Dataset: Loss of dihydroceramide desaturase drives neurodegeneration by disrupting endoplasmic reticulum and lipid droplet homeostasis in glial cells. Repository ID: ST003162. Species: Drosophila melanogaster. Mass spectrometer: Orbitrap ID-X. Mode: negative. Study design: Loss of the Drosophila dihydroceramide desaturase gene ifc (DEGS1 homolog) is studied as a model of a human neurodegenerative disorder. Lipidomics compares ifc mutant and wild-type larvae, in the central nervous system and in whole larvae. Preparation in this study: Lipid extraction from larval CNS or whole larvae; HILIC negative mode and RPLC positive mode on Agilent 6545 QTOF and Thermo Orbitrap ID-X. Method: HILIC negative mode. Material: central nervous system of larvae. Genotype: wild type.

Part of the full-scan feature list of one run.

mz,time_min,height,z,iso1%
100.986,2.33,3.7e3,-,-
142.041,2.33,3.6e3,-,-
252.884,2.33,3.0e3,-,-
118.927,2.33,2.6e3,-,-
150.056,2.33,2.5e3,-,-
115.051,2.33,2.4e3,-,-
213.186,2.33,2.3e3,-,-
180.842,2.33,2.1e3,-,-
254.221,2.33,2.0e3,-,-
178.844,2.33,1.9e3,-,-
84.028,2.33,1.8e3,-,-
117.929,2.36,1.2e4,1,8
235.954,2.36,5.3e3,-,-
122.036,2.36,4.2e3,-,-
104.025,2.36,3.5e3,-,-
99.925,2.36,3.5e3,-,-
154.026,2.36,2.5e3,-,-
181.014,2.36,2.2e3,-,-
116.927,2.39,2.4e4,-,-
172.958,2.39,6.7e3,-,-
105.019,2.39,4.2e3,-,-
81.046,2.39,3.5e3,-,-
139.051,2.39,3.3e3,-,-
91.029,2.42,1.1e4,-,-
440.874,2.42,2.5e3,-,-
100.926,2.42,2.0e3,-,-
131.061,2.42,1.9e3,-,-
272.884,2.45,6.7e3,-,-
143.108,2.45,5.3e3,-,-
132.020,2.45,4.4e3,-,-
110.940,2.45,4.1e3,-,-
155.046,2.45,3.2e3,-,-
129.092,2.45,3.0e3,-,-
236.005,2.45,2.5e3,-,-
100.040,2.45,2.4e3,-,-
146.036,2.45,2.1e3,-,-
238.128,2.45,1.9e3,-,-
216.015,2.45,1.8e3,-,-
97.041,2.48,2.4e4,-,-
99.926,2.48,2.0e4,-,-
82.030,2.48,1.0e4,-,-
132.929,2.48,8.6e3,-,-
73.029,2.48,6.3e3,-,-
120.057,2.48,5.8e3,-,-
105.019,2.48,5.2e3,-,-
159.031,2.48,5.1e3,-,-
187.097,2.48,5.0e3,-,-
99.009,2.48,3.6e3,-,-
71.014,2.48,3.3e3,-,-
141.030,2.48,3.2e3,-,-
157.087,2.48,3.0e3,-,-
118.927,2.48,3.0e3,-,-
162.031,2.48,2.9e3,-,-
159.066,2.48,2.6e3,-,-
135.056,2.48,2.3e3,-,-
86.025,2.48,2.1e3,-,-
144.975,2.48,2.0e3,-,-
192.911,2.48,1.9e3,-,-
133.052,2.48,1.9e3,-,-
76.970,2.51,1.9e4,-,-
134.893,2.51,1.5e4,-,-
136.943,2.51,9.0e3,-,-
147.030,2.51,6.2e3,-,-
110.025,2.51,6.1e3,-,-
360.072,2.51,4.5e3,-,-
339.200,2.51,3.9e3,-,-
144.057,2.51,3.9e3,-,-
253.087,2.51,3.0e3,-,-
94.006,2.51,2.7e3,-,-
117.056,2.51,2.5e3,-,-
143.071,2.51,2.5e3,-,-
176.046,2.51,2.0e3,-,-
127.015,2.51,1.9e3,-,-
134.045,2.54,1.3e4,-,-
196.064,2.54,9.7e3,-,-
132.867,2.54,5.9e3,-,-
195.906,2.54,5.8e3,-,-
92.022,2.54,5.3e3,-,-
102.020,2.54,4.6e3,-,-
269.213,2.54,3.5e3,-,-
137.891,2.54,3.4e3,-,-
181.052,2.54,3.0e3,-,-
150.056,2.54,2.9e3,-,-
96.985,2.54,2.7e3,-,-
117.030,2.54,2.3e3,-,-
143.036,2.54,2.2e3,-,-
281.243,2.54,2.1e3,-,-
339.927,2.54,2.0e3,-,-
92.025,2.57,1.5e4,-,-
148.040,2.57,8.6e3,-,-
91.039,2.57,7.5e3,-,-
132.900,2.57,6.6e3,-,-
96.009,2.57,6.5e3,-,-
115.076,2.57,4.3e3,-,-
111.056,2.57,3.9e3,-,-
162.031,2.57,3.5e3,-,-
127.051,2.57,3.1e3,-,-
124.040,2.57,2.9e3,-,-
304.063,2.57,2.8e3,-,-
158.047,2.57,2.7e3,-,-
100.040,2.57,2.4e3,-,-
326.188,2.57,2.0e3,-,-
107.036,2.57,2.0e3,-,-
243.124,2.57,2.0e3,-,-
302.066,2.60,8.5e3,-,-
194.903,2.60,5.1e3,-,-
170.997,2.60,4.9e3,-,-
102.056,2.60,4.7e3,-,-
145.050,2.60,3.7e3,-,-
115.040,2.60,3.7e3,-,-
196.073,2.60,3.5e3,-,-
191.020,2.60,3.2e3,-,-
136.863,2.60,3.1e3,-,-
130.051,2.60,3.1e3,-,-
134.036,2.60,3.0e3,-,-
127.040,2.60,1.9e3,-,-
134.865,2.63,6.7e3,-,-
156.041,2.63,5.9e3,-,-
137.035,2.63,5.6e3,-,-
125.035,2.63,5.4e3,-,-
110.940,2.63,5.2e3,-,-
232.925,2.63,4.7e3,-,-
169.834,2.63,3.9e3,-,-
154.026,2.63,3.5e3,-,-
74.991,2.63,3.0e3,-,-
119.035,2.63,2.3e3,-,-
202.062,2.63,2.2e3,-,-
135.050,2.63,2.2e3,-,-
135.895,2.66,2.1e4,-,-
68.013,2.66,8.6e3,-,-
159.031,2.66,7.8e3,-,-
137.892,2.66,6.8e3,-,-
155.046,2.66,6.4e3,-,-
167.837,2.66,6.0e3,-,-
98.966,2.66,5.7e3,-,-
97.040,2.66,5.6e3,-,-
313.909,2.66,4.4e3,-,-
142.051,2.66,4.3e3,-,-
154.947,2.66,3.4e3,-,-
135.893,2.66,3.0e3,-,-
185.155,2.66,2.7e3,-,-
94.030,2.66,2.7e3,-,-
151.051,2.66,2.7e3,-,-
146.025,2.66,2.6e3,-,-
112.040,2.66,2.5e3,-,-
94.005,2.66,2.4e3,-,-
152.996,2.66,2.0e3,-,-
157.052,2.69,1.5e4,-,-
136.890,2.69,1.2e4,-,-
112.984,2.69,1.1e4,-,-
132.900,2.69,1.0e4,-,-
258.921,2.69,9.9e3,-,-
91.029,2.69,8.1e3,-,-
130.957,2.69,6.2e3,-,-
171.067,2.69,5.8e3,-,-
191.019,2.69,3.8e3,-,-
392.112,2.69,3.3e3,-,-
158.036,2.69,3.3e3,-,-
164.071,2.69,3.2e3,-,-
356.135,2.69,3.0e3,-,-
286.912,2.69,2.9e3,-,-
120.020,2.69,2.8e3,-,-
153.007,2.69,2.7e3,-,-
294.179,2.69,2.5e3,-,-
115.051,2.69,2.5e3,-,-
417.180,2.69,2.2e3,-,-
139.938,2.69,2.1e3,-,-
113.061,2.69,2.0e3,-,-
72.993,2.69,2.0e3,-,-
138.031,2.72,1.7e4,-,-
187.097,2.72,6.9e3,-,-
109.942,2.72,5.8e3,-,-
129.056,2.72,5.1e3,-,-
132.020,2.72,5.0e3,-,-
173.009,2.72,5.0e3,-,-
162.031,2.72,4.0e3,-,-
210.983,2.72,3.9e3,-,-
117.030,2.72,3.9e3,-,-
139.051,2.72,3.7e3,-,-
132.954,2.72,3.6e3,-,-
208.931,2.72,3.6e3,-,-
132.057,2.72,3.2e3,-,-
138.029,2.72,2.5e3,-,-
434.893,2.72,2.4e3,-,-
111.009,2.72,2.4e3,-,-
170.036,2.72,2.0e3,-,-
159.041,2.72,1.9e3,-,-
201.077,2.72,1.8e3,-,-
210.932,2.76,1.4e4,-,-
169.098,2.76,8.4e3,-,-
156.041,2.76,7.6e3,-,-
173.495,2.76,6.8e3,-,-
110.940,2.76,4.9e3,-,-
125.035,2.76,4.7e3,-,-
122.036,2.76,4.2e3,-,-
187.072,2.76,4.0e3,-,-
125.900,2.76,3.8e3,-,-
209.934,2.76,3.2e3,-,-
154.087,2.76,3.2e3,-,-
144.020,2.76,3.1e3,-,-
440.873,2.76,2.9e3,-,-
172.028,2.76,2.5e3,-,-
144.030,2.76,2.4e3,-,-
117.056,2.76,2.2e3,-,-
190.073,2.76,2.1e3,-,-
187.061,2.76,2.0e3,-,-
138.890,2.76,2.0e3,-,-
312.908,2.79,1.6e4,-,-
130.957,2.79,1.1e4,-,-
314.906,2.79,7.4e3,-,-
172.063,2.79,7.3e3,-,-
134.865,2.79,7.0e3,-,-
116.035,2.79,6.8e3,-,-
329.923,2.79,6.7e3,-,-
137.035,2.79,6.1e3,-,-
114.056,2.79,4.7e3,-,-
130.051,2.79,3.6e3,-,-
164.046,2.79,3.5e3,-,-
130.996,2.79,3.4e3,-,-
96.922,2.79,3.3e3,-,-
275.935,2.79,3.2e3,-,-
223.029,2.79,3.0e3,-,-
306.077,2.79,3.0e3,-,-
329.153,2.79,2.8e3,-,-
257.925,2.79,2.6e3,-,-
169.062,2.79,2.3e3,-,-
68.996,2.79,2.0e3,-,-
183.044,2.79,1.9e3,-,-
187.098,2.82,6.8e3,-,-
306.058,2.82,6.2e3,-,-
110.025,2.82,6.2e3,-,-
171.067,2.82,5.6e3,-,-
311.912,2.82,4.7e3,-,-
119.947,2.82,3.1e3,-,-
173.045,2.82,3.0e3,-,-
135.045,2.82,2.5e3,-,-
225.026,2.82,2.4e3,-,-
169.834,2.82,2.4e3,-,-
135.020,2.82,2.3e3,-,-
277.931,2.82,2.2e3,-,-
115.030,2.82,2.1e3,-,-
176.023,2.82,2.1e3,-,-
276.932,2.85,1.3e4,-,-
85.004,2.85,5.1e3,-,-
102.020,2.85,4.9e3,-,-
109.041,2.85,3.8e3,-,-
279.032,2.85,3.7e3,1,28
153.030,2.85,3.6e3,-,-
251.079,2.85,3.2e3,-,-
205.075,2.85,2.7e3,-,-
171.012,2.85,2.6e3,-,-
254.939,2.85,2.4e3,-,-
243.058,2.85,2.0e3,-,-
128.999,2.88,3.8e3,-,-
111.056,2.88,3.1e3,-,-
154.017,2.88,2.3e3,-,-
122.025,2.88,2.2e3,-,-
87.045,2.91,7.2e3,-,-
173.494,2.91,5.3e3,-,-
116.072,2.91,5.0e3,-,-
125.035,2.91,4.1e3,-,-
118.041,2.91,3.9e3,-,-
142.972,2.91,3.9e3,-,-
80.975,2.91,1.9e3,-,-
96.009,2.94,5.7e3,-,-
118.030,2.94,1.9e3,-,-
140.976,2.97,5.7e3,-,-
102.020,2.97,4.8e3,-,-
89.970,2.97,4.1e3,-,-
219.077,2.97,3.4e3,-,-
197.958,2.97,3.4e3,-,-
130.051,2.97,3.1e3,-,-
135.031,2.97,1.9e3,-,-
133.052,2.97,1.9e3,-,-
101.061,3.00,3.6e3,-,-
125.900,3.00,3.5e3,-,-
157.077,3.00,3.3e3,-,-
123.949,3.00,2.3e3,-,-
88.004,3.03,3.7e3,-,-
102.056,3.03,2.7e3,-,-
74.940,3.03,2.6e3,-,-
106.923,3.03,1.9e3,-,-
92.025,3.07,1.4e4,-,-
283.259,3.07,8.8e3,-,-
112.004,3.07,5.3e3,-,-
120.056,3.07,3.2e3,-,-
125.946,3.07,3.0e3,-,-
114.056,3.07,2.6e3,-,-
125.898,3.07,2.6e3,-,-
158.036,3.07,2.5e3,-,-
290.776,3.10,6.0e3,-,-
140.976,3.10,5.9e3,-,-
162.982,3.10,4.5e3,-,-
89.970,3.10,4.3e3,-,-
94.005,3.10,2.6e3,-,-
393.278,3.10,2.5e3,-,-
195.976,3.10,2.4e3,-,-
124.040,3.10,1.9e3,-,-
288.779,3.13,2.3e4,-,-
142.973,3.13,6.0e3,-,-
136.863,3.13,5.8e3,-,-
164.071,3.13,4.9e3,-,-
252.942,3.13,4.6e3,-,-
85.004,3.13,4.3e3,-,-
154.018,3.13,3.4e3,-,-
158.082,3.13,2.1e3,-,-
104.035,3.13,1.9e3,-,-
84.020,3.13,1.9e3,-,-
128.033,3.16,7.1e3,-,-
125.035,3.16,3.5e3,-,-
88.004,3.16,3.4e3,-,-
101.024,3.16,3.2e3,-,-
226.993,3.16,3.1e3,-,-
119.035,3.16,2.9e3,-,-
91.030,3.19,2.2e4,-,-
283.259,3.19,8.8e3,-,-
137.035,3.19,4.9e3,-,-
125.900,3.19,4.9e3,-,-
139.051,3.19,2.5e3,-,-
142.051,3.22,5.6e3,-,-
132.929,3.22,5.3e3,-,-
112.051,3.22,4.4e3,-,-
109.041,3.22,3.7e3,-,-
110.940,3.22,3.6e3,-,-
142.041,3.22,3.2e3,-,-
114.056,3.22,3.1e3,-,-
158.036,3.22,3.0e3,-,-
120.056,3.22,2.8e3,-,-
143.025,3.22,1.9e3,-,-
255.229,3.26,1.2e4,-,-
116.071,3.26,4.2e3,-,-
122.036,3.26,3.2e3,-,-
102.056,3.26,2.5e3,-,-
132.868,3.29,2.5e4,-,-
132.020,3.29,5.4e3,-,-
173.495,3.29,4.7e3,-,-
112.004,3.29,3.9e3,-,-
115.040,3.29,3.0e3,-,-
135.056,3.29,2.6e3,-,-
143.108,3.32,4.1e3,-,-
94.013,3.32,4.1e3,-,-
75.009,3.32,4.1e3,-,-
128.999,3.32,3.3e3,-,-
111.056,3.32,2.9e3,-,-
191.019,3.32,2.7e3,-,-
68.996,3.32,2.5e3,-,-
127.015,3.32,2.4e3,-,-
74.991,3.32,2.2e3,-,-
144.030,3.32,1.8e3,-,-
164.069,3.35,1.0e4,-,-
133.041,3.35,7.0e3,-,-
226.993,3.35,5.3e3,-,-
146.046,3.35,3.7e3,-,-
135.020,3.35,2.1e3,-,-
132.030,3.35,2.0e3,-,-
165.075,3.38,8.6e3,-,-
162.982,3.38,5.6e3,-,-
147.045,3.38,3.8e3,-,-
132.954,3.38,3.3e3,-,-
144.020,3.38,3.3e3,-,-
142.998,3.38,2.7e3,-,-
139.051,3.38,2.4e3,-,-
146.036,3.38,2.3e3,-,-
144.970,3.38,2.2e3,-,-
108.902,3.38,2.1e3,-,-
94.925,3.41,1.9e4,-,-
105.019,3.41,7.6e3,-,-
96.009,3.41,5.7e3,-,-
125.035,3.41,5.2e3,-,-
89.970,3.41,4.4e3,-,-
147.030,3.41,4.3e3,-,-
116.072,3.41,4.2e3,-,-
85.004,3.41,4.2e3,-,-
197.958,3.41,3.8e3,-,-
144.056,3.41,3.7e3,-,-
120.057,3.41,3.0e3,-,-
164.046,3.41,2.5e3,-,-
200.045,3.41,2.4e3,-,-
115.040,3.41,2.3e3,-,-
119.947,3.41,1.9e3,-,-
131.036,3.41,1.8e3,-,-
196.065,3.44,2.5e4,-,-
178.051,3.44,2.3e4,-,-
98.966,3.44,2.0e4,-,-
208.986,3.44,1.2e4,-,-
134.866,3.44,8.2e3,-,-
92.927,3.44,6.1e3,-,-
140.976,3.44,5.3e3,-,-
142.973,3.44,4.6e3,-,-
164.012,3.44,2.8e3,-,-
71.014,3.44,2.1e3,-,-
164.070,3.47,2.1e4,-,-
198.954,3.47,1.3e4,-,-
156.041,3.47,1.0e4,-,-
94.924,3.47,3.7e3,-,-
173.009,3.47,3.3e3,-,-
153.030,3.47,3.2e3,-,-
142.041,3.47,3.0e3,-,-
125.946,3.47,2.8e3,-,-
99.009,3.47,2.7e3,-,-
